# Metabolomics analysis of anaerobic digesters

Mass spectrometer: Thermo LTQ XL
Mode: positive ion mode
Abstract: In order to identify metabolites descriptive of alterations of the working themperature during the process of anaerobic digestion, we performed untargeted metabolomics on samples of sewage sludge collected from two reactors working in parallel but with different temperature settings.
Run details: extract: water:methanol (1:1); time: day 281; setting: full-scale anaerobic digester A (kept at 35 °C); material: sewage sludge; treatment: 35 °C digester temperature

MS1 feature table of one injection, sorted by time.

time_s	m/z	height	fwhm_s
46	186.148	1.3e4	5
46	407.336	1.0e4	3
46	329.193	1.0e4	5
47	288.253	1.9e5	4
47	144.982	1.2e5	5
47	502.373	8.6e4	4
47	382.280	4.1e4	5
47	498.362	2.7e4	8
47	142.016	2.6e4	5
47	440.321	2.5e4	7
47	540.409	1.8e4	5
47	730.531	1.1e4	4
47	612.502	8.8e3	4
48	468.389	1.0e5	3
48	482.404	6.4e4	4
48	273.167	4.8e4	3
48	146.980	4.0e4	7
48	496.420	3.4e4	4
48	193.143	2.2e5	4
48	309.227	2.0e5	4
48	429.239	1.5e5	3
48	500.378	1.3e5	3
48	235.190	1.3e5	3
48	384.296	1.3e5	3
48	512.414	1.2e5	3
48	442.337	1.2e5	3
48	558.420	8.2e4	3
48	287.116	7.9e4	7
48	616.462	7.8e4	3
48	295.226	6.6e4	3
48	297.242	6.2e4	4
48	237.169	6.0e4	3
48	674.504	5.8e4	3
48	546.399	5.5e4	4
48	526.430	5.3e4	4
48	367.268	5.1e4	4
48	330.191	3.1e4	5
48	331.209	2.8e4	4
48	389.251	1.9e4	4
49	644.493	6.0e4	3
49	284.222	5.8e4	4
49	570.457	5.1e4	3
49	295.211	4.7e4	4
49	400.289	4.7e4	3
49	556.404	4.6e4	4
49	356.264	4.6e4	3
49	289.162	4.5e4	4
49	732.547	3.4e4	4
49	118.086	3.3e4	12
49	244.190	3.3e4	3
49	114.091	3.1e4	3
49	458.332	2.8e4	4
49	242.175	2.3e4	4
49	308.095	2.1e4	5
49	614.446	2.1e4	5
49	286.119	1.8e4	8
49	268.098	1.8e4	6
49	226.180	1.4e4	3
49	66.150	1.3e4	5
49	499.369	9.2e3	8
49	96.921	8.5e3	12
49	194.696	8.1e3	14
50	300.289	1.4e5	4
50	256.263	6.2e4	3
50	316.284	6.2e4	4
50	558.435	4.4e4	4
50	267.180	3.2e4	5
50	488.341	2.2e4	4
50	302.268	2.1e4	5
50	585.426	2.0e4	4
50	416.248	1.9e4	4
50	311.206	1.8e4	3
50	536.389	1.3e4	4
50	372.346	1.0e4	21
51	406.202	2.8e5	5
51	258.242	1.1e5	4
51	140.001	2.2e4	5
51	181.028	1.4e4	6
51	328.233	1.1e4	4
52	246.206	2.4e4	12
52	165.109	1.7e4	12
52	124.086	1.6e4	28
52	168.960	1.0e4	6
52	81.044	1.0e4	7
53	123.091	1.6e5	7
53	101.071	6.0e4	7
53	304.299	3.4e4	6
53	316.211	2.4e4	5
53	109.076	7.8e3	6
54	242.284	2.0e5	7
55	358.367	1.8e4	10
55	356.352	1.6e4	10
56	330.336	2.4e4	10
56	302.305	1.9e4	14
57	60.044	3.0e5	7
57	227.175	4.3e4	9
57	334.295	9.2e3	7
57	399.357	8.2e3	8
57	209.138	7.9e3	30
60	74.096	6.2e4	36
60	207.159	2.3e4	24
60	165.113	1.8e4	8
62	122.096	1.6e4	26
62	95.060	9.2e3	10
64	717.060	8.8e4	59
64	273.166	9.6e3	20
65	114.091	1.6e4	20
67	714.063	1.4e4	25
67	712.066	1.3e4	8
67	716.060	1.1e4	46
67	328.196	8.6e3	13
70	287.043	4.0e4	57
70	234.040	1.3e4	7
70	127.050	8.8e3	31
70	194.069	8.8e3	43
71	177.043	1.7e5	25
71	181.037	2.9e4	37
71	415.324	1.0e4	26
72	173.078	1.2e4	5
72	607.030	8.7e3	16
73	217.104	4.3e4	34
73	342.044	2.5e4	30
73	496.419	9.0e3	35
74	605.034	8.0e3	15
76	64.015	1.7e5	20
76	89.059	2.5e4	8
76	452.394	1.2e4	37
77	195.122	3.9e5	11
77	338.050	7.9e4	58
77	336.053	3.6e4	57
77	215.175	9.5e3	11
78	179.040	1.7e5	45
78	709.072	8.7e4	58
78	719.057	3.7e4	61
78	95.060	7.8e3	9
78	151.096	9.1e4	28
78	438.378	1.8e4	25
78	199.180	9.5e3	19
79	79.989	1.9e5	32
79	168.122	4.0e4	25
79	105.090	7.8e3	53
80	60.044	2.1e5	23
80	164.109	1.9e5	10
80	287.029	9.8e3	7
81	713.066	2.0e5	58
81	715.063	1.6e5	58
81	212.149	5.7e4	35
81	458.346	4.2e4	80
81	707.075	2.3e4	57
81	306.263	1.7e4	74
81	482.404	1.5e4	25
82	285.046	6.1e4	55
82	105.042	8.2e3	11
83	711.069	1.8e5	60
83	230.046	1.8e4	13
83	256.263	1.3e4	21
83	215.088	1.1e4	18
83	732.001	9.9e3	5
84	232.043	1.8e4	28
84	177.111	9.8e3	20
85	283.049	4.4e4	55
85	114.091	1.5e4	21
86	195.122	3.3e5	8
86	83.060	6.1e4	36
86	377.326	8.3e3	29
87	210.133	4.3e4	31
87	721.054	1.4e4	52
88	503.375	1.3e4	11
88	81.987	1.3e4	7
89	88.063	1.6e4	25
91	60.044	2.4e5	5
91	89.059	3.0e4	6
91	133.085	2.7e4	7
91	287.116	1.8e4	19
91	249.061	7.8e3	7
92	59.060	3.3e5	9
92	74.096	4.4e4	18
93	64.015	2.0e5	7
93	175.096	8.5e4	30
94	733.996	8.1e3	24
95	164.109	1.6e5	17
96	289.040	1.4e4	49
97	60.044	2.6e5	7
99	165.113	1.1e4	11
100	134.081	8.2e3	23
101	79.989	2.6e5	5
102	207.159	1.4e4	21
102	79.029	7.9e3	5
103	502.372	3.7e4	81
104	59.060	3.4e5	21
104	60.044	2.5e5	16
104	81.044	9.3e3	19
105	240.152	1.3e4	54
106	340.047	5.7e4	58
106	526.429	1.4e4	18
106	124.087	1.3e4	7
107	177.043	1.3e5	33
107	459.349	1.1e4	57
108	164.110	1.6e5	26
108	380.336	8.2e3	28
108	394.352	1.2e4	21
108	147.043	1.0e4	7
108	257.178	9.0e3	44
110	287.116	1.5e4	6
110	82.052	9.1e3	34
111	239.148	1.6e5	52
111	114.091	1.5e4	25
111	88.063	1.3e4	16
112	261.130	4.0e4	24
112	605.033	9.1e3	27
113	83.060	1.7e4	12
114	256.175	8.4e4	58
114	199.188	9.4e3	22
115	59.060	2.5e5	7
115	305.156	1.7e4	16
115	259.114	1.6e4	15
115	274.280	8.5e3	22
115	81.044	8.3e3	55
116	83.060	1.5e4	6
116	377.325	9.3e3	6
117	391.283	8.0e3	31
118	179.040	5.3e4	5
120	546.399	1.9e4	49
121	267.046	9.1e3	12
122	266.124	3.5e4	20
122	264.101	8.5e3	14
122	590.424	8.0e3	17
123	88.075	1.9e5	11
124	83.060	2.1e4	8
125	64.015	2.2e5	4
125	214.016	1.6e4	21
126	136.061	9.8e4	4
127	274.267	9.1e3	10
128	81.987	2.0e4	6
128	96.921	1.2e4	22
128	165.113	1.0e4	16
128	277.104	7.9e3	29
129	64.015	2.8e5	3
129	153.040	1.1e4	27
129	152.959	9.8e3	9
129	133.027	9.3e3	16
129	168.933	8.3e3	5
129	69.044	8.1e3	28
130	136.061	1.3e5	5
131	60.044	2.9e5	16
131	219.122	3.0e4	47
131	137.045	2.5e5	5
131	254.159	3.8e4	48
132	272.170	1.1e4	25
133	88.075	2.2e5	8
135	145.096	5.4e4	11
135	227.175	4.8e4	31
137	64.015	3.3e5	6
137	59.060	2.5e5	14
137	83.060	2.6e4	29
137	165.113	1.1e4	6
139	287.116	5.0e4	31
139	143.081	8.0e3	18
140	128.070	1.7e4	7
141	118.086	1.0e4	27
143	60.044	2.8e5	4
143	136.061	2.6e5	6
144	268.097	1.7e4	14
144	96.921	1.6e4	13
144	112.895	1.3e4	12
144	254.112	1.1e4	22
144	291.272	1.1e4	49
145	283.175	4.0e4	49
145	252.099	1.0e4	33
146	268.097	1.4e4	6
147	165.109	7.9e3	11
148	64.015	3.3e5	9
148	136.061	3.0e5	5
148	145.097	7.6e4	25
148	253.106	2.5e4	32
148	80.947	9.2e3	17
150	164.110	1.2e5	21
150	128.070	2.1e4	20
151	252.103	2.7e4	20
151	252.115	2.6e4	25
152	252.102	1.8e4	14
152	537.214	9.1e3	25
153	60.044	3.4e5	11
153	59.060	2.6e5	8
153	88.075	2.6e5	4
153	253.112	2.5e5	32
153	198.922	8.2e3	18
154	136.061	3.7e5	6
154	300.201	9.9e4	57
155	60.044	2.5e5	6
155	252.117	1.5e4	18
155	130.086	8.9e3	43
155	59.060	2.2e5	8
155	252.113	2.7e4	18
156	148.096	4.1e4	33
156	286.108	8.4e3	18
157	60.044	3.2e5	17
157	164.110	1.4e5	48
157	286.119	1.8e4	4
157	268.108	1.5e4	16
157	321.131	1.2e4	17
157	252.122	9.8e3	15
158	88.075	2.4e5	6
158	252.097	1.0e4	28
158	137.040	9.9e3	9
158	120.065	9.1e3	29
159	136.061	3.7e5	6
159	112.895	1.1e4	21
159	244.190	1.0e4	27
159	246.206	9.4e3	6
160	233.149	1.2e4	30
160	327.201	1.0e4	33
161	459.350	9.4e3	44
162	274.267	1.1e4	9
162	286.105	9.2e3	24
163	287.116	5.2e4	22
164	388.147	9.4e3	41
166	130.159	1.3e4	9
166	268.111	1.0e4	21
166	252.119	9.6e3	30
166	274.281	8.9e3	13
167	711.070	1.2e4	24
167	59.060	2.5e5	6
167	553.210	8.9e3	13
168	64.015	2.9e5	5
168	269.101	1.4e4	22
168	195.098	9.9e3	13
168	182.103	9.8e3	11
168	166.974	8.9e3	9
169	273.084	1.8e4	32
169	179.972	1.1e4	8
169	113.070	1.0e4	51
170	290.268	5.9e4	138
171	88.075	2.7e5	6
171	175.001	4.3e4	35
171	159.027	1.1e4	33
171	274.266	9.7e3	26
171	438.380	9.0e3	7
171	288.117	9.0e3	58
172	200.902	1.4e4	46
172	90.055	1.3e4	6
172	358.368	9.1e3	57
173	105.042	1.2e4	7
173	358.367	9.9e3	18
174	64.015	3.2e5	4
174	96.921	1.1e4	6
174	154.072	8.0e3	19
175	138.042	3.0e4	41
175	268.099	2.3e4	9
178	224.114	2.2e4	29
178	268.108	1.5e4	15
178	372.347	8.5e3	34
179	59.060	2.5e5	8
179	157.993	1.7e4	30
180	69.044	7.7e4	18
180	482.405	1.1e4	11
181	60.044	3.2e5	9
181	88.075	2.7e5	8
181	113.071	8.0e3	11
182	64.015	3.2e5	9
182	59.060	2.5e5	6
183	286.118	1.9e4	6
184	231.170	1.1e4	23
185	137.092	8.4e3	54
186	138.049	1.3e5	53
186	111.066	2.5e4	7
187	272.100	1.6e4	37
188	136.061	3.6e5	7
190	217.154	1.1e4	24
191	59.060	2.5e5	6
191	275.074	9.1e3	19
191	69.044	7.3e4	10
191	268.098	1.3e4	12
192	60.044	3.4e5	8
192	162.946	1.2e4	6
193	88.075	2.7e5	6
193	137.058	7.7e3	5
194	254.096	1.4e4	32
194	286.108	1.3e4	10
195	118.086	1.3e4	8
196	136.061	4.0e5	11
196	114.091	1.2e4	19
199	253.093	1.5e5	41
199	140.081	9.9e3	44
200	356.041	1.3e4	42
200	123.092	1.3e4	15
200	163.017	1.0e4	36
203	74.096	5.3e4	118
203	415.324	8.6e3	13
204	60.044	3.1e5	4
204	88.075	3.1e5	15
204	164.110	1.2e5	12
204	291.048	5.6e4	47
204	505.178	8.1e3	29
205	274.267	1.5e4	8
206	69.044	8.9e4	22
207	60.044	3.4e5	6
208	140.082	8.0e3	7
209	88.075	3.1e5	6
209	137.049	2.0e4	6
